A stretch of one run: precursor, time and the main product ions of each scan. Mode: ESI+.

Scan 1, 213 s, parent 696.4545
(89.0619) 56 / (133.0897) 100 /
(134.0933) 10 / (177.1168) 45 /
(221.1442) 10 / (367.2222) 8 /
(395.2140) 11 / (511.2335) 29 /
(679.4270) 23 / (696.4529) 17

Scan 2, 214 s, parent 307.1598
(105.0369) 2 / (125.0969) 2 /
(137.0664) 2 / (145.1040) 3 /
(151.0430) 3 / (245.0780) 2 /
(263.0905) 3 / (289.1489) 8 /
(305.1410) 7 / (307.1598) 100

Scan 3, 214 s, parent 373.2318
(109.1039) 63 / (119.0889) 14 /
(133.1044) 16 / (135.1205) 100 /
(137.1002) 26 / (151.1156) 16 /
(151.1521) 28 / (175.1526) 41 /
(193.1641) 72 / (211.1751) 72

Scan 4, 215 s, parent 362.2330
(73.0302) 46 / (87.0468) 12 /
(89.0623) 100 / (102.0720) 15 /
(105.0373) 89 / (107.0506) 18 /
(133.0901) 65 / (137.0631) 35 /
(163.0798) 83 / (177.1156) 17

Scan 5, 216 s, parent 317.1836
(105.0366) 16 / (107.0521) 100 /
(108.0551) 6 / (133.0688) 25 /
(145.0690) 7 / (147.0844) 10 /
(149.0639) 45 / (150.0669) 5 /
(161.1007) 5 / (187.1171) 9

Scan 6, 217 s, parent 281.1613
(98.9781) 8 / (105.0731) 8 /
(107.0519) 100 / (108.0556) 7 /
(121.0680) 7 / (133.0683) 52 /
(145.0691) 7 / (147.0849) 33 /
(161.1013) 10 / (187.1168) 12

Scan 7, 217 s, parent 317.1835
(105.0365) 29 / (107.0521) 100 /
(108.0553) 5 / (133.0683) 24 /
(145.0682) 8 / (147.0844) 12 /
(149.0640) 81 / (150.0673) 9 /
(161.1013) 4 / (187.1170) 7

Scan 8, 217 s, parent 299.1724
(107.0522) 100 / (108.0557) 7 /
(133.0679) 19 / (145.0694) 7 /
(209.1217) 13 / (211.0820) 15 /
(219.0872) 8 / (237.0981) 13 /
(279.1422) 7 / (297.1755) 8

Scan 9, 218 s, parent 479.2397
(107.0520) 100 / (108.0559) 9 /
(133.0685) 26 / (147.0845) 12 /
(149.0633) 6 / (161.1003) 7 /
(173.0650) 4 / (187.1170) 28 /
(267.1629) 4 / (281.1618) 18

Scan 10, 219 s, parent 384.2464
(58.0462) 12 / (73.0312) 32 /
(80.0558) 11 / (87.0464) 15 /
(89.0623) 100 / (102.0696) 12 /
(124.0843) 15 / (133.0904) 56 /
(177.1154) 14 / (382.2378) 12

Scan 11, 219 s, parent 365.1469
(105.0388) 9 / (123.0861) 9 /
(167.0751) 19 / (233.0999) 15 /
(247.1099) 9 / (345.1884) 36 /
(346.1908) 8 / (349.2050) 16 /
(363.1992) 100 / (365.1488) 39

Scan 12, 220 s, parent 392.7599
(73.0306) 11 / (80.0568) 11 /
(87.0462) 15 / (89.0620) 100 /
(102.0698) 19 / (124.0853) 14 /
(133.0896) 81 / (177.1164) 33 /
(391.1878) 13 / (391.2174) 19

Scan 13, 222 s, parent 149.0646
(77.0413) 25 / (95.0522) 32 /
(96.0554) 2 / (105.0384) 100 /
(106.0411) 10 / (149.0648) 16

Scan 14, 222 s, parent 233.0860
(105.0377) 98 / (106.0404) 28 /
(160.9970) 15 / (179.0084) 31 /
(197.0175) 80 / (198.0220) 33 /
(215.0314) 100 / (216.0336) 46 /
(219.0231) 21 / (233.0852) 58

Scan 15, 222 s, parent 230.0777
(77.0415) 6 / (95.0519) 9 /
(105.0373) 100 / (106.0412) 8 /
(149.0647) 71 / (150.0682) 7 /
(160.9963) 9 / (179.0075) 22 /
(197.0186) 38 / (215.0296) 59

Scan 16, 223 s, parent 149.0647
(77.0415) 26 / (95.0523) 35 /
(96.0556) 3 / (105.0386) 100 /
(106.0419) 10 / (149.0648) 15

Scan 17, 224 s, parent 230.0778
(77.0416) 6 / (95.0517) 10 /
(105.0372) 100 / (106.0403) 7 /
(149.0647) 61 / (150.0683) 7 /
(160.9964) 9 / (179.0078) 21 /
(197.0186) 39 / (215.0298) 60

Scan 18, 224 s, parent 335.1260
(105.0370) 100 / (149.0645) 26 /
(163.0330) 23 / (179.0075) 20 /
(181.0436) 16 / (197.0187) 43 /
(215.0298) 67 / (230.0779) 97 /
(267.0628) 34 / (285.0739) 59

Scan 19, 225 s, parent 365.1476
(99.0485) 21 / (105.0368) 47 /
(179.0078) 22 / (181.0475) 23 /
(197.0187) 25 / (215.0307) 42 /
(267.0646) 19 / (349.2065) 100 /
(363.1906) 45 / (365.1479) 64

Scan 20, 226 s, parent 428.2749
(73.0309) 27 / (80.0570) 11 /
(87.0471) 12 / (89.0627) 100 /
(102.0712) 18 / (105.0364) 13 /
(124.0836) 22 / (133.0901) 69 /
(177.1175) 25 / (233.0854) 17

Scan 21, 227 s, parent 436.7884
(73.0307) 16 / (87.0463) 15 /
(89.0624) 85 / (102.0710) 22 /
(124.0847) 19 / (133.0904) 100 /
(177.1189) 37 / (233.0844) 25 /
(283.0365) 21 / (435.2458) 37

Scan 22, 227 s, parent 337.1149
(105.0364) 94 / (149.0641) 30 /
(179.0074) 39 / (197.0185) 64 /
(215.0281) 81 / (230.0771) 100 /
(267.0624) 46 / (285.0728) 52 /
(335.1942) 39 / (337.1154) 90

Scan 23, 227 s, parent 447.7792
(89.0621) 88 / (133.0903) 100 /
(144.0817) 22 / (149.0634) 25 /
(177.1181) 42 / (233.0839) 89 /
(234.0887) 48 / (235.0946) 34 /
(251.0870) 22 / (425.2351) 21

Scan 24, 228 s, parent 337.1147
(105.0364) 55 / (149.0631) 21 /
(163.0340) 21 / (179.0072) 21 /
(197.0186) 28 / (215.0290) 51 /
(230.0783) 40 / (285.0732) 36 /
(335.1913) 57 / (337.1144) 100

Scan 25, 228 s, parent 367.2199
(105.0361) 5 / (251.1334) 41 /
(252.1380) 5 / (291.1613) 5 /
(293.1463) 6 / (349.2088) 19 /
(350.2134) 5 / (365.1471) 12 /
(365.2032) 32 / (367.2201) 100

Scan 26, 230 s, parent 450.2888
(73.0309) 22 / (80.0565) 29 /
(89.0622) 100 / (102.0709) 22 /
(124.0848) 24 / (133.0901) 76 /
(177.1166) 16 / (233.0843) 9 /
(257.0784) 9 / (275.0885) 19

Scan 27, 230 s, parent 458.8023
(80.0567) 16 / (87.0463) 12 /
(89.0626) 76 / (102.0709) 21 /
(124.0851) 14 / (133.0904) 100 /
(177.1171) 31 / (233.0845) 29 /
(249.1531) 10 / (251.1676) 16

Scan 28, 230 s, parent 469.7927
(89.0621) 68 / (133.0893) 87 /
(144.0813) 20 / (177.1179) 40 /
(233.0852) 24 / (251.0873) 17 /
(261.1193) 28 / (277.1046) 17 /
(467.2717) 100 / (468.2773) 30

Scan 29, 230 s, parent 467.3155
(89.0625) 100 / (102.0714) 23 /
(124.0855) 21 / (133.0892) 80 /
(144.0829) 34 / (149.0676) 30 /
(177.1181) 55 / (251.0858) 22 /
(447.2483) 21 / (465.2560) 86

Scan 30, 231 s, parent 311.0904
(92.0524) 21 / (108.0476) 37 /
(154.0661) 10 / (155.0737) 8 /
(156.0165) 41 / (156.0819) 100 /
(173.0636) 7 / (218.0300) 8 /
(245.1111) 11 / (311.0904) 21

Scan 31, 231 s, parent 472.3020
(73.0308) 16 / (80.0568) 17 /
(87.0478) 18 / (89.0629) 83 /
(102.0712) 25 / (124.0851) 25 /
(133.0902) 100 / (177.1178) 30 /
(233.0861) 11 / (469.2626) 13

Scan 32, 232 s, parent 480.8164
(87.0457) 8 / (89.0626) 97 /
(102.0702) 26 / (124.0848) 16 /
(131.0751) 8 / (133.0904) 100 /
(134.0934) 8 / (144.0817) 8 /
(177.1182) 42 / (479.2709) 23

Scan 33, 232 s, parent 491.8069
(89.0621) 90 / (102.0707) 9 /
(124.0847) 12 / (131.0750) 10 /
(133.0907) 100 / (144.0822) 29 /
(166.0946) 12 / (177.1181) 56 /
(221.1458) 12 / (251.0871) 12

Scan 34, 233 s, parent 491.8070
(73.0313) 12 / (80.0577) 12 /
(87.0459) 13 / (89.0626) 79 /
(102.0705) 26 / (124.0854) 16 /
(133.0904) 100 / (149.0620) 10 /
(177.1178) 33 / (281.1463) 10

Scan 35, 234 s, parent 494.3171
(73.0315) 18 / (80.0574) 24 /
(87.0464) 19 / (89.0629) 88 /
(102.0709) 35 / (124.0849) 29 /
(133.0901) 100 / (146.0999) 11 /
(155.1053) 10 / (177.1181) 33

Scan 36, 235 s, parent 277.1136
(105.0365) 7 / (105.0743) 6 /
(119.0890) 10 / (123.0861) 7 /
(124.0898) 5 / (133.1046) 8 /
(135.0857) 8 / (149.1002) 6 /
(215.0306) 10 / (277.1136) 100

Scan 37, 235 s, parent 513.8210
(89.0629) 73 / (109.1040) 19 /
(133.0904) 100 / (135.1209) 34 /
(144.0827) 28 / (166.0957) 19 /
(175.1542) 19 / (177.1178) 57 /
(193.1647) 37 / (211.1759) 34

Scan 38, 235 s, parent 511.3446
(89.0626) 79 / (124.0848) 15 /
(133.0905) 100 / (144.0813) 17 /
(166.0974) 12 / (177.1175) 56 /
(181.0535) 12 / (221.1468) 17 /
(491.2784) 17 / (509.2884) 35

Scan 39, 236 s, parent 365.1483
(105.0371) 29 / (207.0618) 36 /
(215.0320) 27 / (251.1339) 31 /
(277.1052) 29 / (347.1938) 33 /
(349.2092) 63 / (363.1895) 57 /
(363.2227) 37 / (365.1518) 100

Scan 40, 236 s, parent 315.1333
(105.0370) 37 / (106.0410) 3 /
(107.0527) 38 / (108.0540) 2 /
(133.0694) 10 / (145.0694) 3 /
(147.0866) 4 / (149.0650) 100 /
(150.0686) 9 / (187.1181) 3

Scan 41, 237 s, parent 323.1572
(109.0670) 8 / (123.0841) 8 /
(135.0844) 20 / (145.1046) 9 /
(163.1184) 10 / (197.0167) 11 /
(209.1220) 11 / (306.2169) 15 /
(321.1763) 41 / (323.1584) 100

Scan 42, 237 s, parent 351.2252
(105.0382) 4 / (125.0997) 3 /
(135.0842) 3 / (219.0587) 3 /
(235.1027) 5 / (333.1831) 3 /
(333.2141) 6 / (349.1736) 12 /
(349.2092) 24 / (351.2253) 100

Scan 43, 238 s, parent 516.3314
(73.0307) 18 / (87.0476) 22 /
(89.0624) 90 / (102.0703) 28 /
(124.0842) 17 / (133.0903) 100 /
(177.1193) 32 / (211.1773) 19 /
(233.0840) 18 / (305.1450) 61

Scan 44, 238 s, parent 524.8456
(89.0630) 78 / (102.0705) 28 /
(124.0857) 19 / (133.0912) 100 /
(144.0836) 20 / (177.1198) 37 /
(180.0706) 18 / (181.0562) 45 /
(370.1425) 15 / (523.2994) 31

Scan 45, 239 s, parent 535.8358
(73.0319) 12 / (80.0589) 13 /
(87.0474) 12 / (89.0629) 62 /
(102.0722) 18 / (124.0852) 23 /
(133.0903) 100 / (146.1001) 10 /
(177.1172) 30 / (337.1167) 12

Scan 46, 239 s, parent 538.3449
(80.0573) 11 / (87.0475) 13 /
(89.0624) 87 / (102.0711) 22 /
(124.0854) 24 / (133.0907) 100 /
(155.1046) 9 / (177.1183) 34 /
(337.1167) 9 / (535.3061) 12

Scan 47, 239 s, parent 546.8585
(89.0629) 41 / (102.0702) 7 /
(124.0858) 10 / (133.0903) 50 /
(144.0813) 8 / (177.1184) 22 /
(221.1462) 6 / (233.0858) 14 /
(337.1154) 100 / (338.1188) 19

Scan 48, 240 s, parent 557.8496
(89.0625) 58 / (102.0708) 8 /
(133.0902) 100 / (144.0814) 32 /
(149.0657) 8 / (166.0962) 15 /
(177.1179) 50 / (221.1460) 15 /
(259.0946) 11 / (277.1068) 20

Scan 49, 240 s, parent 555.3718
(89.0623) 73 / (133.0905) 100 /
(144.0827) 32 / (166.0957) 19 /
(177.1182) 55 / (221.1456) 24 /
(277.1054) 23 / (325.1178) 25 /
(553.3183) 28 / (553.3481) 30

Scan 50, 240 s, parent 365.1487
(105.0352) 14 / (131.0889) 13 /
(149.0652) 12 / (151.0819) 12 /
(167.0761) 17 / (251.1333) 17 /
(349.2096) 41 / (363.1889) 53 /
(363.2251) 65 / (365.1503) 100

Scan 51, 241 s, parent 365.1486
(105.0375) 18 / (123.0842) 14 /
(133.1064) 17 / (135.0845) 13 /
(149.0645) 16 / (149.0994) 13 /
(349.2119) 31 / (363.1912) 68 /
(363.2241) 43 / (365.1485) 100

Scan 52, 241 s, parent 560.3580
(80.0571) 21 / (89.0628) 100 /
(102.0721) 42 / (124.0853) 36 /
(133.0904) 100 / (149.0634) 18 /
(177.1183) 38 / (249.1548) 28 /
(335.1927) 15 / (337.1165) 87

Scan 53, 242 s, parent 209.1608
(77.0422) 6 / (95.0524) 13 /
(99.0484) 4 / (105.0377) 100 /
(105.0731) 3 / (106.0444) 4 /
(109.0686) 3 / (149.0651) 46 /
(149.1004) 2 / (150.0715) 2

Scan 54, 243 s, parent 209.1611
(77.0415) 8 / (91.0575) 3 /
(95.0531) 11 / (99.0486) 3 /
(105.0374) 100 / (106.0400) 3 /
(109.0673) 2 / (149.0649) 49 /
(150.0698) 2

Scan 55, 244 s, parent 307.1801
(107.0526) 76 / (108.0564) 10 /
(131.0539) 100 / (132.0573) 17 /
(133.0698) 30 / (147.0867) 17 /
(147.1215) 8 / (159.0864) 24 /
(173.1021) 36 / (187.1188) 10

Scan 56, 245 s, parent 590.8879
(89.0632) 71 / (107.0533) 84 /
(131.0534) 40 / (133.0563) 26 /
(133.0909) 96 / (177.1183) 40 /
(283.1789) 34 / (307.1795) 100 /
(349.1951) 33 / (361.1930) 30

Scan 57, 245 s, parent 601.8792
(89.0627) 65 / (102.0728) 14 /
(124.0856) 16 / (133.0905) 100 /
(144.0820) 24 / (166.0964) 16 /
(177.1190) 50 / (221.1459) 15 /
(283.1803) 19 / (289.1501) 13

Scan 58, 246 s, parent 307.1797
(105.0728) 11 / (107.0527) 66 /
(123.0840) 11 / (131.0537) 100 /
(132.0572) 15 / (133.0692) 27 /
(147.0858) 23 / (159.0865) 17 /
(173.1020) 19 / (187.1182) 13

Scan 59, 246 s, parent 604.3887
(87.0464) 12 / (89.0628) 56 /
(102.0707) 23 / (124.0855) 26 /
(133.0909) 100 / (146.1012) 11 /
(155.1046) 12 / (177.1170) 28 /
(291.1673) 11 / (337.1161) 15

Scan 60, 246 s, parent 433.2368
(107.0536) 100 / (131.0541) 79 /
(133.0695) 37 / (147.0866) 32 /
(149.0652) 32 / (173.1026) 43 /
(189.1318) 29 / (245.1489) 28 /
(307.1795) 28 / (433.2349) 61

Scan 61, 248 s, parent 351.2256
(107.0523) 6 / (109.0686) 5 /
(133.1048) 4 / (135.0869) 4 /
(149.0632) 8 / (153.0971) 9 /
(333.2143) 4 / (349.1754) 20 /
(349.2096) 47 / (351.2250) 100

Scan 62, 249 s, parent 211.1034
(77.0415) 5 / (91.0571) 3 /
(93.0717) 4 / (95.0520) 15 /
(105.0371) 100 / (105.0746) 4 /
(106.0410) 6 / (119.0887) 3 /
(149.0645) 51 / (150.0688) 3

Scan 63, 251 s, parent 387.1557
(131.0528) 35 / (149.0636) 43 /
(167.0751) 68 / (249.0998) 39 /
(276.0844) 46 / (277.0936) 65 /
(293.0900) 41 / (305.0911) 64 /
(319.1053) 34 / (337.1181) 100

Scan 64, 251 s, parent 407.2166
(165.0970) 9 / (233.1220) 20 /
(237.1697) 9 / (251.1345) 100 /
(252.1400) 10 / (265.1502) 14 /
(293.1437) 20 / (389.2069) 16 /
(405.2017) 28 / (407.2177) 74

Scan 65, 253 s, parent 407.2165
(137.1006) 6 / (163.1173) 6 /
(233.0901) 9 / (251.1333) 19 /
(257.0527) 8 / (293.1448) 6 /
(389.2046) 7 / (405.2041) 20 /
(405.2331) 15 / (407.2172) 100

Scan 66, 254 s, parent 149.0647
(77.0411) 23 / (78.0443) 3 /
(95.0526) 37 / (96.0535) 3 /
(105.0392) 100 / (106.0408) 9 /
(149.0661) 18

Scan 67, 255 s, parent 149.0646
(77.0412) 23 / (95.0519) 30 /
(96.0535) 2 / (105.0391) 100 /
(106.0406) 13 / (149.0649) 9

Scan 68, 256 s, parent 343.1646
(93.0724) 10 / (105.0366) 100 /
(105.0742) 10 / (106.0396) 10 /
(107.0890) 10 / (123.0842) 15 /
(125.0986) 12 / (131.0903) 10 /
(163.0803) 93 / (181.0549) 31

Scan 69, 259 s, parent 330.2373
(105.0365) 28 / (125.0637) 17 /
(127.1152) 6 / (149.0640) 100 /
(150.0684) 6 / (163.1161) 8 /
(181.1276) 7 / (191.1122) 10 /
(209.1233) 51 / (295.1985) 6

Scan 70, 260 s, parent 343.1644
(105.0368) 100 / (107.0895) 14 /
(123.0837) 16 / (125.1009) 14 /
(127.1152) 17 / (149.1011) 20 /
(155.1119) 14 / (163.0800) 97 /
(211.1753) 14 / (293.2193) 12

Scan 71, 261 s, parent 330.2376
(105.0372) 22 / (125.0642) 17 /
(127.1152) 7 / (149.0642) 100 /
(150.0688) 7 / (163.1175) 10 /
(181.1268) 8 / (191.1119) 10 /
(209.1240) 47 / (210.1271) 6

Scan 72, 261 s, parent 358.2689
(105.0361) 59 / (107.0898) 10 /
(109.0676) 10 / (123.0846) 16 /
(135.0841) 17 / (137.0634) 10 /
(153.0952) 10 / (163.0807) 100 /
(163.1156) 9 / (209.1221) 9

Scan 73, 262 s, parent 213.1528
(77.0413) 7 / (93.0727) 3 /
(95.0522) 10 / (105.0369) 100 /
(105.0738) 3 / (106.0399) 16 /
(107.0890) 3 / (133.1064) 3 /
(149.0647) 42 / (150.0687) 4

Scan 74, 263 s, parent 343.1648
(95.0527) 8 / (105.0365) 92 /
(107.0895) 7 / (123.0841) 10 /
(125.0997) 12 / (135.0835) 8 /
(155.1115) 11 / (161.1011) 8 /
(163.0801) 100 / (164.0833) 8

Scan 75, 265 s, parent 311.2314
(93.0739) 9 / (105.0366) 46 /
(107.0887) 11 / (119.0885) 9 /
(123.0834) 11 / (125.0647) 10 /
(125.0999) 12 / (149.0643) 100 /
(149.1010) 14 / (195.0997) 8

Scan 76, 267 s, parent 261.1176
(93.0731) 4 / (105.0365) 11 /
(105.0744) 5 / (123.0847) 4 /
(133.1038) 5 / (149.0994) 7 /
(179.0045) 5 / (197.0190) 10 /
(215.0267) 10 / (261.1180) 100

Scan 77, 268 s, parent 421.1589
(109.1051) 1 / (153.0974) 1 /
(180.9942) 2 / (229.0754) 2 /
(269.1824) 2 / (333.1049) 2 /
(335.1939) 1 / (419.2198) 3 /
(419.2520) 12 / (421.1595) 100

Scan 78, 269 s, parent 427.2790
(109.1035) 6 / (111.0817) 4 /
(149.1004) 6 / (151.0794) 5 /
(153.0940) 7 / (191.1120) 5 /
(205.1269) 4 / (425.2271) 7 /
(425.2643) 11 / (427.2794) 100

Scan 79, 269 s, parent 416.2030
(99.0467) 7 / (105.0364) 16 /
(123.0821) 5 / (145.0559) 5 /
(149.0648) 100 / (150.0673) 5 /
(163.1187) 4 / (181.0550) 5 /
(193.0920) 5 / (335.1876) 5

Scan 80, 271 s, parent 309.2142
(105.0370) 20 / (123.0837) 11 /
(137.1007) 9 / (163.1167) 8 /
(197.0176) 8 / (262.2253) 15 /
(290.2219) 13 / (307.1602) 9 /
(307.1972) 79 / (309.2131) 100

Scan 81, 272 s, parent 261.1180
(105.0361) 12 / (106.0398) 7 /
(160.9974) 5 / (179.0076) 11 /
(197.0201) 20 / (198.0236) 5 /
(215.0297) 41 / (216.0324) 9 /
(219.0236) 7 / (261.1182) 100

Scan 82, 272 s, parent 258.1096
(95.0521) 4 / (105.0369) 100 /
(106.0402) 9 / (160.9960) 6 /
(163.0806) 39 / (164.0837) 5 /
(179.0072) 14 / (197.0186) 29 /
(215.0295) 37 / (233.0404) 3

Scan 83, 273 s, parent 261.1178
(105.0359) 13 / (106.0398) 4 /
(160.9968) 5 / (179.0071) 8 /
(197.0185) 18 / (198.0209) 5 /
(211.0364) 4 / (215.0285) 34 /
(216.0331) 9 / (261.1179) 100

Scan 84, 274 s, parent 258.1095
(95.0531) 4 / (105.0369) 100 /
(106.0396) 8 / (160.9966) 7 /
(163.0806) 39 / (164.0838) 5 /
(179.0066) 12 / (197.0177) 19 /
(211.0361) 3 / (215.0294) 33

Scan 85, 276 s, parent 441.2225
(123.0831) 10 / (149.0992) 9 /
(189.1182) 9 / (197.0873) 9 /
(211.1026) 11 / (215.0277) 10 /
(253.1121) 11 / (438.2996) 10 /
(439.2376) 11 / (441.2234) 100

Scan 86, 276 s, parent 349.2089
(119.0896) 4 / (125.0990) 3 /
(149.1009) 4 / (165.1315) 3 /
(215.0296) 6 / (231.0624) 5 /
(249.0717) 4 / (251.1331) 4 /
(347.1914) 5 / (349.2096) 100

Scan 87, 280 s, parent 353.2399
(107.0895) 8 / (133.1043) 8 /
(149.1027) 6 / (209.1222) 8 /
(229.0811) 6 / (247.0941) 10 /
(269.1148) 7 / (351.1938) 17 /
(351.2235) 67 / (353.2386) 100

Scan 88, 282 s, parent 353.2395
(93.0731) 7 / (123.0836) 6 /
(125.0990) 10 / (147.1236) 8 /
(167.1099) 8 / (247.0914) 8 /
(269.1108) 8 / (351.1902) 18 /
(351.2223) 65 / (353.2407) 100

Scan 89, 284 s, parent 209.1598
(77.0424) 5 / (91.0570) 5 /
(95.0528) 11 / (95.0882) 4 /
(99.0456) 3 / (105.0361) 100 /
(123.0843) 5 / (133.1052) 5 /
(149.0637) 41 / (150.0649) 3

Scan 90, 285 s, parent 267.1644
(105.0378) 10 / (109.0666) 8 /
(147.0858) 10 / (149.0642) 10 /
(161.1011) 12 / (173.1025) 8 /
(207.1076) 8 / (207.1426) 9 /
(249.1553) 7 / (267.1638) 100

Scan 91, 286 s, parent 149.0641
(77.0409) 25 / (95.0513) 43 /
(96.0572) 2 / (105.0380) 100 /
(106.0415) 7 / (149.0639) 15

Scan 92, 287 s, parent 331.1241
(95.0867) 4 / (97.0682) 3 /
(105.0364) 25 / (106.0393) 3 /
(123.0847) 5 / (141.0959) 4 /
(149.0637) 100 / (150.0676) 8 /
(177.0943) 3 / (331.1254) 13

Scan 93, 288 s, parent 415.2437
(83.0880) 16 / (97.1040) 58 /
(107.0878) 17 / (125.0992) 100 /
(153.0948) 14 / (171.1069) 26 /
(189.1173) 49 / (227.1344) 33 /
(261.1160) 10 / (415.2413) 32

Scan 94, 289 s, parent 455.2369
(125.0998) 4 / (171.1073) 2 /
(189.1178) 6 / (211.0999) 17 /
(227.1350) 2 / (245.0762) 2 /
(245.1458) 11 / (267.1274) 18 /
(452.2814) 2 / (455.2371) 100

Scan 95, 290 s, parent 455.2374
(97.1034) 3 / (125.0997) 5 /
(189.1182) 5 / (211.1007) 18 /
(245.1447) 10 / (267.1275) 15 /
(452.2785) 6 / (453.2230) 4 /
(453.2888) 4 / (455.2371) 100

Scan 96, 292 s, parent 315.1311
(105.0363) 34 / (106.0398) 2 /
(149.0640) 100 / (150.0680) 10 /
(209.0648) 12 / (245.0793) 2 /
(253.0919) 3

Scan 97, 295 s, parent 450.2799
(97.1038) 24 / (125.1009) 50 /
(189.1179) 46 / (227.1342) 100 /
(245.1454) 75 / (278.1491) 17 /
(397.2303) 20 / (415.2454) 27 /
(447.2492) 44 / (447.2807) 41

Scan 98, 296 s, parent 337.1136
(105.0363) 8 / (109.1047) 11 /
(125.0977) 6 / (149.0630) 6 /
(163.0806) 6 / (179.0069) 7 /
(215.0259) 6 / (335.1925) 48 /
(335.2319) 14 / (337.1139) 100

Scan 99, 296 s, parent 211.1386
(77.0411) 7 / (91.0563) 4 /
(93.0738) 4 / (95.0511) 14 /
(95.0871) 3 / (105.0367) 100 /
(105.0727) 8 / (106.0396) 9 /
(149.0642) 57 / (150.0651) 4

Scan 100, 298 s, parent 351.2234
(81.0712) 5 / (97.0661) 4 /
(105.0370) 4 / (135.0844) 4 /
(161.0998) 5 / (229.0792) 4 /
(247.0915) 6 / (349.1652) 5 /
(349.2076) 38 / (351.2224) 100

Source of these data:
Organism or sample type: Homo sapiens
Instrument: maXis
Preparation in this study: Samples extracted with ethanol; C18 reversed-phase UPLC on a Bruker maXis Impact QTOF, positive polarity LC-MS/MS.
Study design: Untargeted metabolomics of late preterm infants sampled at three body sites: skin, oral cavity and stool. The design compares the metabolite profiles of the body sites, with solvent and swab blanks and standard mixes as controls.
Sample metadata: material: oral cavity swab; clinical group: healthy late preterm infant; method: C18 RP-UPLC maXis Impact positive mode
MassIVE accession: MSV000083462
